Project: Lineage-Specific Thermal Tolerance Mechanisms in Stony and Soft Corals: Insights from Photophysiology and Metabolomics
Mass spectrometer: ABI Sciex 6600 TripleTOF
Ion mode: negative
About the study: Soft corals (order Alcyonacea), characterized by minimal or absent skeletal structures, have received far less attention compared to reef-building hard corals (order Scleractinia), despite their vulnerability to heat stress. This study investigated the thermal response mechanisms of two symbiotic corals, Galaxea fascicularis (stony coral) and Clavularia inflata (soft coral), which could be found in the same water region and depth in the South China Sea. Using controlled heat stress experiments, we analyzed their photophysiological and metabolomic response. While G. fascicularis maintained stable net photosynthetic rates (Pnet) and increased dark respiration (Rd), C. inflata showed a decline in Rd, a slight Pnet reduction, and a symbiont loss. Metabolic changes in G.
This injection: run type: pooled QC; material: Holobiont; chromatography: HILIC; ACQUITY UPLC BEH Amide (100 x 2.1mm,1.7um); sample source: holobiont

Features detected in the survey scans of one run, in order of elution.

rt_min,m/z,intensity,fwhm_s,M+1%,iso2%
0.11,90.010,6.7e6,13,-,-
0.24,79.030,7.0e6,20,-,-
0.25,91.030,1.0e7,5,-,-
0.25,103.018,9.3e5,4,-,-
0.26,90.010,6.1e6,5,-,-
0.28,103.015,6.0e6,5,-,-
0.29,99.020,7.8e6,5,-,-
0.33,395.145,1.4e7,3,47,-
0.33,839.141,1.3e7,3,35,-
0.33,837.144,1.3e7,3,-,-
0.33,456.040,1.2e7,3,-,-
0.33,805.163,1.2e7,4,-,-
0.33,843.149,1.2e7,3,-,-
0.33,396.141,1.1e7,3,-,-
0.33,448.057,1.0e7,3,-,-
0.33,414.133,9.5e6,3,-,-
0.33,709.324,8.8e6,3,-,-
0.33,118.919,8.7e6,3,-,-
0.33,419.062,8.7e6,3,-,-
0.33,528.051,7.2e6,3,-,-
0.33,417.079,6.9e6,3,-,-
0.33,344.339,6.4e6,3,-,-
0.33,849.144,5.9e6,3,-,-
0.33,418.063,5.9e6,3,-,-
0.33,410.159,5.6e6,3,-,-
0.33,527.052,5.2e6,3,-,-
0.33,508.519,5.0e6,3,-,-
0.34,356.647,1.3e7,4,78,-
0.34,308.375,1.2e7,3,-,-
0.34,490.002,1.1e7,3,-,-
0.34,459.995,1.0e7,3,-,-
0.34,394.907,1.0e7,3,-,-
0.34,460.994,9.9e6,3,-,-
0.34,449.055,9.7e6,3,-,-
0.34,337.013,8.0e6,3,-,-
0.34,516.005,7.6e6,2,-,-
0.34,316.361,7.2e6,3,-,-
0.34,446.076,7.2e6,3,-,-
0.34,701.217,6.8e6,3,-,-
0.34,430.068,6.7e6,3,-,-
0.34,337.679,5.9e6,3,-,-
0.34,334.646,5.6e6,3,-,-
0.34,903.107,4.8e6,3,-,-
0.34,115.926,3.4e6,3,-,-
0.35,761.191,8.2e6,3,-,-
0.35,703.213,5.6e6,3,-,-
0.36,248.109,1.1e7,3,-,-
0.36,291.963,1.0e7,3,-,-
0.36,402.132,7.8e6,4,-,-
0.36,415.127,6.1e6,4,-,-
0.36,79.957,4.1e6,5,-,-
0.38,390.131,1.2e7,3,-,-
0.38,504.977,1.1e7,3,-,-
0.38,249.117,1.0e7,3,-,-
0.38,93.009,9.9e6,4,-,-
0.38,128.968,9.8e6,4,-,-
0.38,155.035,9.5e6,4,-,-
0.38,173.046,8.8e6,3,-,-
0.38,412.250,6.7e6,3,-,-
0.38,456.999,5.8e6,3,-,-
0.38,296.087,5.0e6,3,-,-
0.38,362.099,4.0e6,8,-,-
0.39,312.099,1.4e7,2,-,-
0.39,262.026,1.4e7,3,-,-
0.39,545.190,1.4e7,3,-,-
0.39,285.089,1.3e7,3,-,-
0.39,299.105,1.2e7,3,-,-
0.39,202.018,1.2e7,3,-,-
0.39,201.067,1.2e7,3,-,-
0.39,606.949,1.1e7,3,-,-
0.39,605.950,1.1e7,3,-,-
0.39,253.062,1.0e7,3,-,-
0.39,306.062,1.0e7,3,-,-
0.39,218.057,1.0e7,5,-,-
0.39,500.142,9.1e6,3,-,-
0.39,251.068,8.6e6,3,-,-
0.39,532.158,8.1e6,3,-,-
0.39,470.255,7.9e6,3,-,-
0.39,346.104,7.9e6,3,-,-
0.39,280.073,7.1e6,3,-,-
0.39,528.261,6.7e6,5,-,-
0.39,348.084,6.6e6,3,-,-
0.39,527.179,6.5e6,3,-,-
0.39,376.115,5.7e6,3,-,-
0.39,446.121,5.7e6,3,-,-
0.39,288.063,4.6e6,5,-,-
0.39,281.078,3.8e6,3,-,-
0.40,164.084,1.3e7,2,-,-
0.40,200.986,1.2e7,3,-,-
0.40,442.136,1.2e7,2,-,-
0.40,291.099,1.2e7,3,-,-
0.40,448.137,1.1e7,3,-,-
0.40,374.904,1.1e7,3,-,-
0.40,326.115,1.1e7,3,-,-
0.40,334.105,1.0e7,5,-,-
0.40,395.110,7.1e6,4,-,-
0.40,677.232,6.8e6,3,-,-
0.40,544.256,6.2e6,5,-,-
0.40,644.222,5.7e6,3,-,-
0.40,638.221,5.7e6,3,-,-
